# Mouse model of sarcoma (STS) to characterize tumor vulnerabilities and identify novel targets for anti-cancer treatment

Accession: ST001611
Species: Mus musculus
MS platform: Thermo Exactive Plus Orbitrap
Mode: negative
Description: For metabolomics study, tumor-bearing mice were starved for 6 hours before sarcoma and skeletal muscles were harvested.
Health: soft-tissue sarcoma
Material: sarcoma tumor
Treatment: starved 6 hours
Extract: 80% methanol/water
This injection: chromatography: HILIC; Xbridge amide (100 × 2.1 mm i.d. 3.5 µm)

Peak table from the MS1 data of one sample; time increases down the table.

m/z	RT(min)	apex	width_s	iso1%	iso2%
129.092	3.06	2.4e4	10	-	-
886.563	3.06	2.2e4	12	-	-
271.228	3.06	1.9e4	5	-	-
215.054	3.06	1.5e4	7	-	-
89.018	3.08	3.0e5	6	-	-
89.007	3.08	1.9e5	11	-	-
540.366	3.08	1.0e5	7	-	-
570.378	3.08	9.9e4	6	-	-
88.969	3.08	9.4e4	25	-	-
72.993	3.08	7.7e4	43	-	-
256.134	3.08	4.6e4	5	-	-
146.054	3.08	4.5e4	21	-	-
89.042	3.10	1.8e5	25	-	-
133.050	3.10	5.7e4	12	-	-
556.326	3.10	3.7e4	6	-	-
89.038	3.12	9.2e4	19	-	-
466.330	3.14	2.2e4	8	-	-
89.031	3.17	3.3e5	20	-	-
171.027	3.17	2.1e5	37	-	-
112.988	3.17	1.2e5	24	-	-
307.035	3.17	8.8e4	19	-	-
291.057	3.19	9.0e4	6	-	-
187.097	3.19	6.0e4	14	-	-
438.299	3.19	4.3e4	5	-	-
365.342	3.19	2.4e4	18	-	-
72.017	3.19	2.0e4	27	-	-
243.171	3.21	6.5e4	19	-	-
216.088	3.21	5.4e4	12	-	-
265.041	3.21	4.7e4	8	-	-
237.091	3.21	2.0e4	9	-	-
330.117	3.23	6.1e4	9	-	-
254.080	3.25	1.5e5	9	-	-
229.156	3.25	9.6e4	12	-	-
437.214	3.25	8.1e4	8	-	-
218.092	3.25	5.9e4	9	-	-
256.077	3.25	4.9e4	7	-	-
140.986	3.25	4.4e4	9	-	-
281.099	3.25	2.6e4	12	-	-
392.120	3.27	1.8e5	11	-	-
317.099	3.27	1.8e5	12	16	-
217.012	3.27	1.7e5	23	-	-
189.040	3.27	1.4e5	40	-	-
410.131	3.27	1.4e5	18	-	-
116.929	3.27	9.8e4	93	-	-
293.033	3.27	8.3e4	5	-	-
171.066	3.27	8.0e4	21	-	-
180.034	3.27	6.3e4	19	-	-
95.976	3.30	8.6e4	34	-	-
179.056	3.30	8.1e4	25	-	-
264.044	3.30	5.0e4	17	-	-
313.052	3.30	2.0e4	16	-	-
810.510	3.30	1.8e4	16	-	-
164.035	3.30	1.7e4	9	-	-
892.575	3.32	2.0e5	16	50	-
186.046	3.32	1.4e5	23	-	-
126.905	3.32	7.5e4	51	-	-
89.041	3.32	6.3e4	14	-	-
287.088	3.32	5.5e4	9	-	-
147.066	3.32	5.1e4	9	-	-
866.559	3.32	3.8e4	16	-	-
215.054	3.32	2.2e4	13	-	-
391.065	3.32	1.5e4	14	-	-
229.033	3.34	2.2e5	18	-	-
140.002	3.34	9.1e4	14	-	-
100.012	3.34	6.6e4	13	-	-
210.983	3.34	5.4e4	13	-	-
115.921	3.34	4.0e4	14	-	-
683.419	3.34	2.1e4	28	-	-
201.057	3.34	2.0e4	17	-	-
127.076	3.36	3.6e4	25	-	-
167.013	3.38	1.5e5	29	-	-
117.015	3.38	1.4e5	12	-	-
135.030	3.38	1.3e5	7	-	-
309.047	3.41	2.6e5	25	10	-
208.986	3.41	1.4e5	22	-	-
191.020	3.41	1.2e5	30	-	-
868.575	3.41	8.3e4	16	37	-
124.988	3.41	8.1e4	16	-	-
347.026	3.41	4.4e4	16	-	-
894.582	3.41	3.7e4	13	-	-
117.033	3.41	3.5e4	5	-	-
230.036	3.41	2.8e4	9	-	-
112.988	3.43	2.6e5	17	-	-
115.004	3.43	1.8e5	9	-	-
254.015	3.43	8.9e4	27	-	-
115.021	3.43	2.4e4	12	-	-
253.050	3.43	1.4e4	8	-	-
836.553	3.43	8.7e3	7	-	-
96.993	3.45	2.4e4	14	-	-
236.005	3.45	2.2e4	23	-	-
158.912	3.45	2.2e4	179	-	-
789.579	3.45	2.1e4	14	-	-
760.496	3.47	5.7e4	22	77	-
217.003	3.47	4.2e4	17	-	-
293.151	3.47	2.5e4	13	-	-
211.022	3.47	2.2e4	7	-	-
393.123	3.47	2.2e4	23	-	-
146.046	3.49	3.4e5	16	-	-
171.139	3.49	3.3e5	52	-	-
759.570	3.49	5.7e4	16	-	-
285.023	3.49	2.2e4	12	-	-
205.035	3.49	1.5e4	44	-	-
862.565	3.52	3.5e5	22	49	-
130.051	3.52	1.4e5	38	-	-
320.063	3.52	3.6e4	18	-	-
226.012	3.52	2.7e4	21	-	-
281.099	3.52	1.8e4	13	-	-
279.135	3.52	1.2e4	17	-	-
83.014	3.54	1.2e5	20	-	-
187.097	3.54	5.7e4	21	-	-
237.091	3.54	4.0e4	13	-	-
117.010	3.54	3.0e4	15	-	-
112.012	3.54	3.0e4	32	-	-
316.121	3.54	2.4e4	9	-	-
193.995	3.54	1.6e4	6	-	-
251.078	3.54	1.0e4	6	-	-
281.090	3.56	1.5e4	14	-	-
287.039	3.56	1.5e4	9	-	-
112.988	3.58	2.4e5	19	-	-
157.123	3.58	1.4e5	86	-	-
212.023	3.58	1.2e5	13	-	-
175.016	3.58	6.2e4	14	-	-
175.034	3.58	4.8e4	9	-	-
116.934	3.58	3.9e4	223	-	-
115.040	3.58	3.5e4	193	-	-
201.026	3.58	3.2e4	25	-	-
280.068	3.58	2.1e4	13	-	-
272.046	3.58	2.1e4	15	-	-
137.024	3.58	1.5e4	36	-	-
134.865	3.58	1.3e4	17	-	-
203.037	3.58	1.0e4	14	-	-
786.511	3.60	3.5e5	22	48	15
199.038	3.60	2.7e5	13	7	-
88.040	3.60	2.7e5	17	-	-
85.029	3.60	2.6e5	35	6	-
838.566	3.60	2.6e5	34	-	-
309.113	3.60	1.4e5	10	16	-
83.014	3.60	1.3e5	15	-	-
146.082	3.60	1.2e5	13	-	-
98.025	3.60	8.3e4	56	-	-
147.030	3.60	6.3e4	43	-	-
113.024	3.60	6.2e4	40	-	-
185.022	3.60	5.8e4	14	-	-
224.023	3.60	5.3e4	13	-	-
812.549	3.60	5.1e4	23	47	-
283.068	3.60	4.4e4	8	-	-
144.030	3.60	4.3e4	27	-	-
437.214	3.60	4.0e4	10	-	-
178.000	3.60	3.6e4	35	-	-
260.023	3.60	3.3e4	14	-	-
158.082	3.60	3.0e4	21	-	-
126.020	3.60	2.9e4	26	-	-
117.027	3.60	2.8e4	18	-	-
760.573	3.60	2.7e4	19	-	-
215.140	3.60	2.7e4	14	-	-
144.067	3.60	2.5e4	14	-	-
142.051	3.60	2.4e4	18	-	-
360.072	3.60	2.3e4	15	-	-
336.130	3.60	1.9e4	8	-	-
138.020	3.60	1.8e4	86	-	-
300.107	3.60	1.8e4	10	-	-
345.023	3.60	1.8e4	5	-	-
281.045	3.60	1.8e4	8	-	-
291.036	3.60	1.7e4	9	-	-
311.062	3.60	1.7e4	18	-	-
285.062	3.60	1.6e4	9	-	-
231.099	3.60	1.6e4	6	-	-
133.052	3.60	1.6e4	10	-	-
144.111	3.60	1.5e4	13	-	-
736.495	3.60	1.4e4	24	-	-
247.112	3.60	1.3e4	5	-	-
126.031	3.60	1.3e4	10	-	-
185.082	3.60	1.2e4	10	-	-
864.540	3.60	1.2e4	18	81	-
136.007	3.60	1.1e4	10	-	-
137.036	3.62	3.3e5	13	7	-
145.014	3.62	2.9e5	13	6	-
182.032	3.62	2.9e5	10	5	-
116.035	3.62	2.4e5	11	7	-
328.045	3.62	2.3e5	9	15	-
217.083	3.62	2.0e5	14	14	11
93.046	3.62	1.8e5	11	6	-
287.052	3.62	1.4e5	10	16	-
187.072	3.62	1.3e5	15	-	-
165.005	3.62	1.2e5	17	-	-
305.045	3.62	1.1e5	18	-	-
74.025	3.62	9.8e4	17	-	-
190.036	3.62	9.2e4	14	-	-
290.020	3.62	8.9e4	15	-	-
273.042	3.62	8.3e4	14	-	-
251.104	3.62	7.9e4	11	-	-
322.115	3.62	7.5e4	14	-	-
203.067	3.62	5.8e4	15	-	-
139.026	3.62	5.4e4	10	-	-
88.004	3.62	5.2e4	14	-	-
247.014	3.62	4.8e4	15	-	-
151.985	3.62	4.5e4	13	-	-
221.093	3.62	4.4e4	15	-	-
278.115	3.62	4.1e4	9	-	-
173.082	3.62	4.0e4	10	-	-
